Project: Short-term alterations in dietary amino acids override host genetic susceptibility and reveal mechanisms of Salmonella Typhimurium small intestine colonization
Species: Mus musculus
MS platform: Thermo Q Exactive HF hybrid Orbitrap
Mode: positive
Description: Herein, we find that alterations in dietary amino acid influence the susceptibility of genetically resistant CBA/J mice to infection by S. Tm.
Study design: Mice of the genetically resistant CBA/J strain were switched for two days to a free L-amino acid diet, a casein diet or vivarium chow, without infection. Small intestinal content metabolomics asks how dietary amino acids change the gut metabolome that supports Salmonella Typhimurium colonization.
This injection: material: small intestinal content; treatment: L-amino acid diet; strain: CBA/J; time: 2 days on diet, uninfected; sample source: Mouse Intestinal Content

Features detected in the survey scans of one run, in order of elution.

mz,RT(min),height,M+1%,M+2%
516.299,1.58,8.6e5,22,-
573.357,1.58,6.2e5,-,-
499.319,1.58,4.2e5,-,-
503.303,1.58,3.9e5,-,-
516.280,1.58,3.7e5,-,-
478.262,1.58,3.6e5,-,-
418.331,1.58,3.2e5,-,-
465.286,1.59,2.6e6,17,-
347.288,1.59,1.5e6,-,-
397.179,1.59,1.3e6,-,-
997.584,1.59,1.1e6,61,-
466.279,1.59,5.3e5,-,-
432.280,1.59,3.6e5,-,-
999.600,1.59,2.1e6,-,-
502.299,1.59,1.5e6,-,-
650.390,1.59,7.5e5,43,-
519.326,1.60,1.7e6,-,-
234.149,1.60,4.8e5,-,-
995.568,1.60,4.9e5,48,-
1000.604,1.61,1.1e6,45,15
556.330,1.61,8.1e5,-,-
402.285,1.61,6.1e5,22,-
575.372,1.61,3.9e5,-,-
484.300,1.61,3.6e5,-,-
580.351,1.61,1.4e6,31,8
517.312,1.61,4.6e5,-,-
484.289,1.61,4.2e5,-,-
520.330,1.61,3.8e5,-,-
522.286,1.62,8.1e5,32,-
545.361,1.62,3.8e5,37,-
514.283,1.62,2.0e6,33,4
247.108,1.63,2.8e6,-,-
1013.579,1.63,3.2e5,73,-
118.086,1.64,3.9e5,-,-
245.150,1.65,2.3e6,14,-
100.076,1.65,1.9e6,-,-
126.128,1.65,8.8e5,11,-
472.265,1.65,5.4e5,27,-
182.118,1.65,3.4e5,-,-
272.160,1.66,2.2e6,13,-
559.341,1.66,3.0e5,36,-
250.105,1.66,1.2e6,-,-
477.220,1.66,3.0e5,23,-
474.224,1.66,4.3e5,29,-
503.314,1.67,5.2e5,32,-
536.265,1.67,4.8e5,-,-
100.076,1.68,2.0e6,-,-
357.202,1.69,3.5e5,22,-
243.134,1.72,5.4e5,15,-
250.038,1.73,5.4e5,10,-
74.096,1.73,3.2e6,-,-
363.216,1.76,7.6e5,25,-
622.431,1.76,4.6e5,40,-
130.159,1.76,1.4e6,-,-
102.128,1.76,6.5e5,-,-
116.070,1.77,5.1e5,-,-
594.400,1.78,2.7e6,36,4
599.355,1.78,5.6e5,34,-
102.128,1.80,7.2e5,-,-
598.431,1.80,2.3e6,36,8
92.037,1.80,7.6e5,-,-
484.363,1.80,6.5e5,-,-
626.426,1.80,4.8e5,37,-
86.823,1.81,1.7e6,-,-
86.824,1.81,8.1e5,-,-
280.048,1.81,5.6e5,14,-
348.943,1.81,4.8e5,-,-
87.074,1.81,3.1e5,-,-
534.346,1.81,3.0e5,-,-
345.664,1.81,5.3e5,-,-
346.292,1.81,5.2e5,-,-
259.165,1.81,3.9e5,-,-
285.206,1.81,3.0e5,23,-
234.149,1.82,2.4e6,-,-
401.341,1.82,4.2e5,28,-
613.414,1.83,5.3e5,18,-
458.347,1.83,3.5e5,36,-
456.332,1.83,1.5e6,29,7
466.316,1.83,7.2e5,38,-
564.356,1.84,2.5e6,30,5
612.410,1.84,1.7e6,-,-
396.171,1.84,9.2e5,-,-
644.283,1.84,4.5e5,-,-
614.317,1.84,4.4e5,-,-
656.436,1.84,3.7e5,-,-
382.259,1.85,7.0e5,21,-
492.202,1.86,2.7e6,-,-
292.166,1.86,1.8e6,-,-
482.347,1.86,1.6e6,-,-
430.316,1.86,1.5e6,23,-
643.280,1.86,1.3e6,-,-
230.101,1.86,7.9e5,-,-
347.288,1.86,4.5e5,-,-
208.060,1.86,3.5e5,-,-
269.090,1.86,2.3e6,10,-
291.145,1.86,1.7e6,11,-
297.144,1.86,6.4e5,18,-
711.421,1.86,6.0e5,47,-
746.404,1.86,3.3e5,57,-
336.289,1.87,3.3e5,22,-
123.055,1.87,2.0e6,-,-
548.325,1.87,9.6e5,30,-
155.154,1.87,8.6e5,-,-
428.301,1.87,7.2e5,26,-
514.184,1.87,5.9e5,-,-
483.351,1.87,5.5e5,16,-
228.091,1.87,4.9e5,-,-
450.285,1.87,4.3e5,22,-
538.266,1.87,3.6e5,31,-
314.232,1.87,3.4e5,23,-
350.269,1.87,3.1e5,-,-
268.118,1.87,3.0e5,-,-
642.421,1.87,6.8e5,44,-
245.092,1.87,5.0e5,22,18
381.148,1.87,3.2e5,-,-
170.060,1.88,3.3e5,-,-
247.116,1.88,3.0e5,-,-
444.223,1.90,3.0e5,-,-
562.304,1.91,3.6e5,32,-
300.202,1.92,9.9e5,-,-
256.175,1.92,8.5e5,12,-
388.254,1.93,5.9e5,19,-
283.175,1.93,4.2e5,17,-
240.180,1.93,3.2e5,14,-
239.149,1.93,2.1e6,12,-
344.228,1.93,7.4e5,18,-
212.149,1.93,6.9e5,10,-
432.280,1.94,4.6e5,23,-
438.285,1.94,4.4e5,-,-
575.271,1.94,3.0e5,28,-
615.429,1.95,6.2e5,22,-
476.307,1.95,3.5e5,22,-
374.228,1.95,3.3e5,-,-
257.149,1.96,3.4e5,13,-
614.426,1.97,1.8e6,-,-
351.152,1.97,7.3e5,15,-
373.208,1.97,5.9e5,17,-
162.076,1.97,3.7e5,-,-
74.096,1.97,3.4e6,-,-
471.281,1.97,8.6e5,23,6
151.097,1.98,2.1e6,-,-
239.139,1.99,9.6e5,-,-
168.123,2.00,8.1e5,7,-
151.097,2.01,2.4e6,-,-
550.341,2.01,2.4e6,30,-
455.161,2.03,4.2e5,-,-
298.097,2.03,4.8e5,-,-
79.022,2.04,1.7e6,-,-
456.169,2.04,1.2e6,-,-
480.278,2.04,6.3e5,-,-
457.172,2.05,3.2e5,18,-
400.269,2.05,6.5e5,-,-
529.294,2.05,5.5e5,33,-
591.318,2.06,1.4e6,35,-
568.340,2.06,4.1e5,40,-
74.096,2.08,3.3e6,-,-
139.050,2.08,3.2e5,-,-
516.301,2.09,6.5e5,17,-
520.270,2.10,6.2e5,-,-
544.340,2.10,5.3e5,-,-
121.040,2.10,3.1e5,-,-
297.145,2.11,2.1e6,14,-
534.309,2.11,9.0e5,30,-
648.374,2.11,7.6e5,37,-
122.096,2.11,5.1e5,-,-
252.087,2.11,5.9e5,11,-
342.202,2.12,5.0e5,-,-
74.096,2.13,3.4e6,-,-
147.044,2.13,2.5e6,-,-
122.096,2.13,5.6e5,-,-
116.071,2.13,5.1e5,-,-
177.055,2.13,5.0e5,9,-
499.292,2.14,1.7e6,-,-
523.359,2.15,8.8e5,-,-
536.325,2.15,4.2e5,-,-
513.299,2.15,2.0e6,29,-
550.387,2.15,3.4e5,34,-
413.174,2.15,1.3e6,-,-
522.355,2.16,3.0e6,-,-
521.343,2.16,7.8e5,-,-
122.096,2.16,6.2e5,11,-
510.356,2.17,7.2e5,-,-
700.337,2.17,6.6e5,41,-
315.155,2.17,3.9e5,-,-
222.076,2.18,3.2e6,13,-
224.092,2.18,4.2e5,13,-
220.118,2.18,2.3e6,-,-
202.180,2.18,3.0e5,15,-
222.076,2.19,3.1e6,-,-
520.340,2.19,2.8e6,-,-
340.259,2.20,4.8e5,-,-
220.118,2.21,2.7e6,-,-
593.333,2.21,1.5e6,-,-
127.050,2.21,6.4e5,-,-
514.265,2.21,5.9e5,29,-
402.285,2.22,1.6e6,-,-
577.373,2.22,3.5e5,38,-
410.253,2.23,3.2e5,-,-
102.128,2.24,1.0e6,-,-
508.376,2.24,7.0e5,31,-
494.324,2.24,6.6e5,27,-
403.288,2.24,4.2e5,-,-
215.139,2.25,4.5e5,15,-
522.286,2.25,7.8e5,-,-
594.337,2.25,5.2e5,-,-
997.585,2.25,3.0e5,-,-
633.356,2.27,4.4e5,-,-
102.128,2.27,1.0e6,9,-
482.360,2.27,6.1e5,-,-
556.257,2.28,8.2e5,31,6
587.372,2.29,3.0e5,-,-
92.037,2.29,8.8e5,-,-
498.325,2.29,3.1e5,18,-
628.405,2.30,3.7e5,-,-
502.300,2.32,1.5e6,-,-
338.171,2.33,6.3e5,-,-
244.191,2.33,3.1e5,19,-
561.337,2.33,4.9e5,-,-
545.361,2.33,4.6e5,-,-
226.180,2.34,3.8e5,-,-
1001.606,2.35,4.9e5,39,-
503.303,2.35,4.7e5,-,-
516.280,2.35,4.4e5,42,-
664.369,2.35,4.3e5,-,-
999.600,2.35,2.2e6,-,-
519.326,2.36,1.8e6,20,-
328.186,2.36,3.1e5,-,-
410.181,2.37,1.8e6,-,-
238.107,2.37,1.1e6,15,-
995.569,2.37,6.1e5,-,-
1000.603,2.38,1.4e6,-,-
409.173,2.38,6.3e5,-,-
411.184,2.39,4.3e5,19,-
996.572,2.39,4.1e5,-,-
121.040,2.40,6.3e5,-,-
240.123,2.40,3.3e5,-,-
484.289,2.40,4.4e5,-,-
519.337,2.40,2.0e6,-,-
638.347,2.40,5.6e5,37,-
517.353,2.40,3.0e5,-,-
483.297,2.41,2.5e6,17,-
301.118,2.41,9.2e5,-,-
1030.606,2.41,3.6e5,-,-
650.390,2.41,1.0e6,-,-
580.351,2.43,1.7e6,32,7
1014.583,2.43,6.8e5,-,-
651.393,2.43,3.7e5,-,-
533.316,2.44,2.1e6,-,-
246.160,2.44,9.6e5,19,-
621.265,2.44,7.4e5,35,10
466.289,2.45,5.3e5,-,-
1013.579,2.45,1.0e6,-,-
498.279,2.45,3.0e5,-,-
369.165,2.46,1.7e6,21,-
457.338,2.46,5.3e5,-,-
575.373,2.46,3.1e5,-,-
585.270,2.46,3.0e5,-,-
478.262,2.46,3.7e5,36,-
228.196,2.47,3.6e5,-,-
556.330,2.47,7.4e5,-,-
151.075,2.48,1.1e6,10,-
528.280,2.48,5.5e5,-,-
573.357,2.48,4.2e5,-,-
339.155,2.49,5.5e5,19,-
533.305,2.49,1.6e6,-,-
505.204,2.49,4.1e5,34,-
527.260,2.50,3.8e5,34,-
316.212,2.50,3.2e5,-,-
358.270,2.50,7.5e5,24,-
482.215,2.50,4.1e5,-,-
74.096,2.52,3.1e6,-,-
503.315,2.52,3.0e6,-,-
138.066,2.54,4.0e5,-,-
504.318,2.55,8.9e5,-,-
566.336,2.57,3.3e5,-,-
92.037,2.58,7.5e5,-,-
74.096,2.59,3.3e6,-,-
243.134,2.60,3.9e5,-,-
176.128,2.61,3.4e5,-,-
138.066,2.62,4.2e5,-,-
92.037,2.63,8.1e5,-,-
761.302,2.63,5.1e5,47,-
488.249,2.65,3.3e5,25,-
486.288,2.66,3.0e5,30,-
374.253,2.67,8.9e5,-,-
461.108,2.67,6.0e5,-,-
559.341,2.67,4.9e5,-,-
74.096,2.68,3.3e6,-,-
100.112,2.68,5.2e5,-,-
346.222,2.69,8.1e5,20,-
526.192,2.70,3.5e5,-,-
555.310,2.70,9.3e5,-,-
245.095,2.71,8.0e5,11,5
252.109,2.72,3.3e6,-,-
337.139,2.73,3.3e5,21,-
204.123,2.74,6.2e5,-,-
136.062,2.75,1.6e6,-,-
466.316,2.75,7.6e5,-,-
536.265,2.75,9.3e5,-,-
296.160,2.75,7.2e5,-,-
162.076,2.75,3.8e5,7,-
315.191,2.75,3.6e5,17,-
279.134,2.76,3.5e5,17,-
246.170,2.76,8.6e5,13,-
92.037,2.76,7.4e5,-,-
483.343,2.77,4.1e5,31,7
136.062,2.77,3.2e6,-,-
378.238,2.77,4.4e5,-,-
514.265,2.78,4.1e5,-,-
491.188,2.79,1.2e6,-,-
102.128,2.80,6.3e5,-,-
301.118,2.80,5.2e5,18,-
177.091,2.80,3.5e5,-,-
666.384,2.81,7.7e5,-,-
488.239,2.81,6.8e5,-,-
630.421,2.81,6.0e5,36,10
253.107,2.82,4.9e5,-,-
553.294,2.83,1.4e6,31,4
329.170,2.84,4.5e5,18,-
345.210,2.84,3.4e5,-,-
92.037,2.85,6.8e5,-,-
97.076,2.85,4.8e5,-,-
344.207,2.86,1.8e6,-,-
667.388,2.88,3.3e5,25,-
92.037,2.90,7.0e5,-,-
263.103,2.93,7.1e5,-,-
344.254,2.95,1.2e6,-,-
583.332,2.95,6.2e5,-,-
468.249,2.95,5.9e5,-,-
302.196,2.96,1.2e6,-,-
582.328,2.96,1.6e6,-,-
504.207,2.96,6.4e5,-,-
83.061,2.97,6.0e5,-,-
533.345,2.99,4.4e5,-,-
533.348,3.00,9.9e5,28,-
92.037,3.00,8.4e5,-,-
257.113,3.00,3.3e5,-,-
222.079,3.00,3.9e5,-,-
83.061,3.00,8.0e5,-,-
452.155,3.01,1.3e6,24,-
283.104,3.01,3.4e5,-,-
151.061,3.02,7.4e5,-,-
404.228,3.02,6.5e5,-,-
534.352,3.03,4.1e5,-,-
1032.091,3.04,4.8e5,-,-
74.096,3.05,2.3e6,-,-
533.349,3.06,1.6e6,27,-
483.277,3.07,5.0e5,-,-
1035.594,3.07,3.4e5,-,-
126.022,3.08,1.0e6,-,-
429.307,3.08,3.3e5,-,-
500.284,3.08,1.1e6,33,-
441.307,3.08,3.1e5,27,-
533.306,3.09,1.7e6,-,-
563.336,3.09,7.1e5,-,-
309.217,3.09,3.9e5,-,-
74.096,3.09,2.1e6,-,-
482.273,3.09,1.5e6,-,-
1049.620,3.09,1.2e6,-,-
519.298,3.09,5.8e5,-,-
1040.103,3.10,5.4e5,-,-
137.046,3.10,1.5e6,-,-
782.458,3.10,6.1e5,110,-
533.288,3.10,3.2e5,-,-
462.267,3.11,3.4e6,-,-
1033.595,3.11,3.3e6,-,-
774.446,3.11,3.7e5,-,-
280.174,3.12,6.6e5,-,-
516.281,3.12,4.4e5,-,-
119.085,3.12,3.0e5,-,-
533.294,3.12,6.0e5,28,-
366.155,3.12,5.1e5,-,-
560.335,3.13,5.2e5,-,-
74.096,3.13,2.1e6,-,-
536.334,3.13,1.2e6,-,-
463.270,3.13,9.7e5,-,-
533.363,3.13,4.1e5,-,-
91.055,3.13,3.7e5,-,-
137.046,3.14,3.4e6,-,-
414.158,3.14,5.1e5,-,-
105.070,3.14,3.4e5,-,-
1048.617,3.14,2.1e6,-,-
497.304,3.14,8.0e5,-,-
530.219,3.14,4.8e5,-,-
533.301,3.14,1.5e6,27,-
114.619,3.14,5.3e5,-,-
516.280,3.14,4.8e5,-,-
536.459,3.14,4.7e5,-,-
773.944,3.14,3.7e5,-,-
158.154,3.15,4.8e5,-,-
133.329,3.16,1.5e6,-,-
133.580,3.16,4.0e5,-,-
536.324,3.16,2.6e6,-,-
482.284,3.16,1.6e6,-,-
423.198,3.16,1.1e6,-,-
559.341,3.16,6.5e5,-,-
1034.593,3.17,1.1e6,-,-
318.181,3.17,7.4e5,-,-
1040.605,3.17,5.7e5,51,-
534.352,3.17,4.4e5,-,-
